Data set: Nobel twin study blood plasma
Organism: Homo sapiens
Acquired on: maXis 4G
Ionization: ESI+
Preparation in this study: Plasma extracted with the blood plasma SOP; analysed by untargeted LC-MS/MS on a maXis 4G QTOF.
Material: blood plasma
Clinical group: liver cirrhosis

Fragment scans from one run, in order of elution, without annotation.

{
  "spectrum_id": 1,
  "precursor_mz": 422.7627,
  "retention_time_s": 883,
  "m_z": [86.0966, 124.9997, 163.0214, 167.0624, 184.0756, 201.0854, 234.9893, 264.2740, 273.8269, 280.1356, 299.9277, 313.2041, 319.1862, 330.2641, 339.2227, 343.1941, 344.2049, 346.2422, 361.2065, 367.1945, 368.1979, 369.2087, 375.2930, 379.7672, 380.2794, 408.7820, 419.2529, 422.7643],
  "intensity": [17, 13, 7, 4, 8, 5, 5, 7, 4, 5, 5, 4, 5, 4, 8, 30, 10, 5, 19, 100, 18, 7, 4, 5, 8, 5, 7, 17]
}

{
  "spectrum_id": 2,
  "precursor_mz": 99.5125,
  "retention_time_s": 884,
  "m_z": [79.0181, 83.9945, 85.0228, 87.0032, 88.0040, 88.0231, 89.0017, 93.0029, 96.0098, 97.0103, 97.9540, 98.0069],
  "intensity": [8, 9, 5, 30, 56, 9, 29, 10, 19, 100, 9, 58]
}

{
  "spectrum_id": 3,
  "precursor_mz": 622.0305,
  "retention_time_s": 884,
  "m_z": [202.8600, 204.9718, 228.9104, 245.9385, 248.9793, 274.9297, 285.9496, 301.8804, 309.9487, 331.9514, 351.9600, 352.9377, 393.9679, 413.9788, 452.2175, 476.0045, 477.9948, 485.2823, 526.7843, 539.9479, 540.0053, 558.0018, 559.1984, 576.2875, 582.6692, 601.3292, 603.0470, 622.0289],
  "intensity": [3, 3, 5, 4, 3, 3, 2, 2, 3, 4, 3, 3, 4, 3, 2, 3, 3, 2, 2, 2, 14, 2, 2, 2, 3, 2, 2, 100]
}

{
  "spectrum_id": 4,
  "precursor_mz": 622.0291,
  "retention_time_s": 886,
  "m_z": [192.8747, 210.9219, 212.9177, 214.9221, 225.9283, 227.9281, 232.9250, 237.0084, 241.9397, 244.9229, 245.9347, 250.9428, 267.9381, 289.9441, 290.9263, 307.3202, 331.9510, 373.9672, 427.7810, 477.9950, 516.7968, 520.0131, 540.0024, 543.2526, 559.0236, 576.1810, 594.7032, 622.0302],
  "intensity": [2, 2, 4, 4, 3, 4, 2, 2, 2, 2, 5, 2, 2, 5, 2, 2, 3, 3, 2, 4, 2, 3, 11, 2, 3, 3, 3, 100]
}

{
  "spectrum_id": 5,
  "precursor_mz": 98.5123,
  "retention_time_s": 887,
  "m_z": [77.9999, 85.0230, 87.0045, 90.0145, 96.0076, 96.0347, 97.0098],
  "intensity": [26, 89, 100, 31, 97, 70, 37]
}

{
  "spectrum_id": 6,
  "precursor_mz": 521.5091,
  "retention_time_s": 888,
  "m_z": [95.0110, 162.9221, 214.9214, 229.9203, 248.9178, 300.8342, 306.8439, 326.3959, 353.3441, 356.8038, 410.1157, 413.7752, 432.3149, 433.9397, 451.4872, 458.8607, 460.3533, 461.9583, 480.2988, 482.8834, 493.2899, 498.4941, 498.9926, 499.1739, 499.4868, 507.4993, 508.0040, 509.9955],
  "intensity": [6, 6, 6, 7, 6, 5, 6, 5, 5, 5, 6, 5, 7, 7, 15, 6, 5, 5, 5, 5, 6, 77, 22, 5, 6, 100, 14, 6]
}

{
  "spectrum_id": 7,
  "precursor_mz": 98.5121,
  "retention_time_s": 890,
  "m_z": [78.0008, 84.9453, 87.0039, 88.0048, 88.0257, 95.0120, 95.9563, 96.0091, 96.0336, 96.9008, 97.0089],
  "intensity": [17, 10, 100, 12, 11, 11, 7, 60, 11, 6, 25]
}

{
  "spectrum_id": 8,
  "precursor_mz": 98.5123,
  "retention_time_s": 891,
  "m_z": [77.9979, 78.9995, 82.9962, 87.0045, 88.0239, 90.9473, 96.0089, 96.0354, 97.0087],
  "intensity": [19, 5, 10, 100, 8, 3, 54, 12, 18]
}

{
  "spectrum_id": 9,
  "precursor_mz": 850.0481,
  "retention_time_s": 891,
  "m_z": [136.0755, 166.9545, 175.9891, 193.9672, 227.9241, 245.9377, 246.9207, 248.9168, 249.7949, 250.9151, 302.8082, 319.9270, 360.9398, 556.7726, 573.2828, 675.9712, 695.9761, 808.0007, 808.9969, 850.0516],
  "intensity": [3, 3, 6, 3, 4, 6, 7, 6, 4, 4, 3, 3, 6, 3, 3, 12, 4, 100, 15, 17]
}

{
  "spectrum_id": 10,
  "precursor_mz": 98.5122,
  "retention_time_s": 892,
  "m_z": [77.9996, 82.9964, 87.0038, 96.0094, 97.0013],
  "intensity": [22, 5, 100, 60, 4]
}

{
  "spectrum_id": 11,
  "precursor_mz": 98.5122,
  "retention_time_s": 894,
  "m_z": [77.9990, 82.9970, 87.0044, 95.0121, 96.0094],
  "intensity": [17, 3, 100, 4, 69]
}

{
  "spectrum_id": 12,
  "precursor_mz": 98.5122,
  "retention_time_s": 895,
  "m_z": [77.9992, 82.9951, 86.0062, 87.0043, 88.0063, 96.0092, 97.0100],
  "intensity": [18, 5, 5, 100, 3, 64, 7]
}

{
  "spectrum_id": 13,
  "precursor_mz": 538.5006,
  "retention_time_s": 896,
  "m_z": [95.0097, 113.9662, 170.8803, 188.9305, 223.0657, 244.8313, 246.9229, 249.9043, 281.8880, 298.9202, 347.9805, 395.9888, 442.4854, 451.9817, 480.4560, 480.4868, 480.7377, 487.7516, 493.1320, 498.4955, 498.9893, 499.4887, 507.5002, 508.0065, 508.5026, 510.0032, 510.5066, 514.7844],
  "intensity": [5, 5, 6, 6, 7, 6, 5, 6, 5, 6, 5, 5, 7, 5, 5, 5, 5, 5, 6, 68, 11, 6, 100, 7, 5, 11, 6, 6]
}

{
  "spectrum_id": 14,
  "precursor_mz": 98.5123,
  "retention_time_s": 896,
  "m_z": [77.9984, 87.0040, 96.0097, 97.0088],
  "intensity": [9, 100, 52, 4]
}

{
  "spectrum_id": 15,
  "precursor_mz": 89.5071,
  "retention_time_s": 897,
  "m_z": [77.9991, 81.9371, 86.0060, 87.0043],
  "intensity": [20, 6, 6, 100]
}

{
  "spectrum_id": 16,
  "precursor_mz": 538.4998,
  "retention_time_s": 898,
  "m_z": [247.8592, 267.0744, 318.8072, 363.7898, 410.1980, 411.8724, 446.8937, 461.7394, 473.7702, 474.2549, 476.1295, 487.3634, 489.9243, 498.4886, 500.9917, 507.4629, 507.4996, 508.0059, 510.0019, 510.5122, 516.5021, 519.0004, 519.9373, 520.0087, 523.5757, 526.9941, 528.0221, 538.4979],
  "intensity": [9, 9, 12, 11, 10, 8, 11, 8, 16, 8, 14, 9, 8, 13, 16, 10, 31, 8, 100, 21, 10, 68, 8, 9, 10, 13, 14, 19]
}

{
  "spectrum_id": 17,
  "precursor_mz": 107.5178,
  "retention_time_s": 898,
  "m_z": [77.9986, 79.9429, 81.9373, 82.9956, 86.0061, 87.0042, 88.9321, 90.9483, 96.0094, 97.9536, 99.9492],
  "intensity": [29, 3, 14, 5, 16, 100, 9, 6, 41, 4, 10]
}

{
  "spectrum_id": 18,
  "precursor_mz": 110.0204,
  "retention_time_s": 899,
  "m_z": [77.9990, 81.9376, 82.9971, 86.0064, 87.0043, 88.0049, 89.0019, 96.0094, 97.0091, 99.9484],
  "intensity": [28, 10, 5, 5, 100, 7, 3, 38, 8, 9]
}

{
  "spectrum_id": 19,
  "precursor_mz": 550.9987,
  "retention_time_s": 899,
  "m_z": [113.9657, 115.9603, 133.9716, 508.9887, 517.9839, 519.0103, 525.9951, 526.4844, 526.9919, 527.4955, 527.9933, 528.4914, 529.4929, 530.4890, 537.5056, 537.9980, 538.4998, 538.9991, 539.5021, 540.0049, 540.4931],
  "intensity": [4, 14, 8, 6, 8, 4, 6, 4, 75, 20, 7, 3, 13, 4, 7, 5, 100, 27, 20, 4, 7]
}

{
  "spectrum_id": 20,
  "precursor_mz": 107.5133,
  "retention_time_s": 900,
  "m_z": [77.9985, 81.9379, 86.0069, 87.0044, 88.9322, 90.9466, 96.0094, 98.0137, 99.9492, 105.9362],
  "intensity": [19, 8, 10, 100, 17, 7, 33, 4, 5, 5]
}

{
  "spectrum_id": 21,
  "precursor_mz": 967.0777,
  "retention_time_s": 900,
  "m_z": [208.8853, 230.8888, 285.1704, 309.8904, 433.0927, 526.5786, 565.9640, 617.0895, 622.6311, 661.6179, 677.9801, 679.8601, 703.5377, 746.0301, 789.8777, 789.9777, 832.0610, 849.3464, 869.0496, 872.4940, 880.4782, 881.5894, 894.0998, 894.5746, 910.4080, 922.0102, 923.0022, 962.9672],
  "intensity": [6, 6, 7, 7, 8, 6, 11, 6, 7, 6, 7, 6, 6, 7, 7, 22, 8, 7, 7, 6, 6, 9, 6, 7, 7, 100, 30, 7]
}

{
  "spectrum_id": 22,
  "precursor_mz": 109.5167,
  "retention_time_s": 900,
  "m_z": [77.0008, 77.9992, 81.9377, 82.9979, 86.0068, 87.0044, 88.0044, 89.0023, 95.0119, 96.0093, 97.0098, 98.0063, 99.0135, 99.9478, 106.0147],
  "intensity": [3, 31, 9, 6, 18, 100, 8, 5, 5, 35, 10, 4, 7, 8, 4]
}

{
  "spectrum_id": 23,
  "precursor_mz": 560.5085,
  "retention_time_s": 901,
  "m_z": [134.9680, 184.9517, 289.9973, 336.3209, 407.2551, 459.1459, 481.8280, 491.9802, 492.8037, 492.8777, 496.1978, 503.8377, 510.6974, 517.9787, 526.9899, 527.5009, 527.9956, 530.3679, 534.9917, 535.5098, 535.9951, 536.4877, 538.4951, 538.9929, 547.0251, 547.5049, 548.0110, 548.5077],
  "intensity": [14, 13, 16, 17, 18, 22, 14, 16, 14, 13, 15, 15, 13, 17, 100, 13, 16, 14, 14, 25, 79, 54, 20, 24, 17, 68, 84, 14]
}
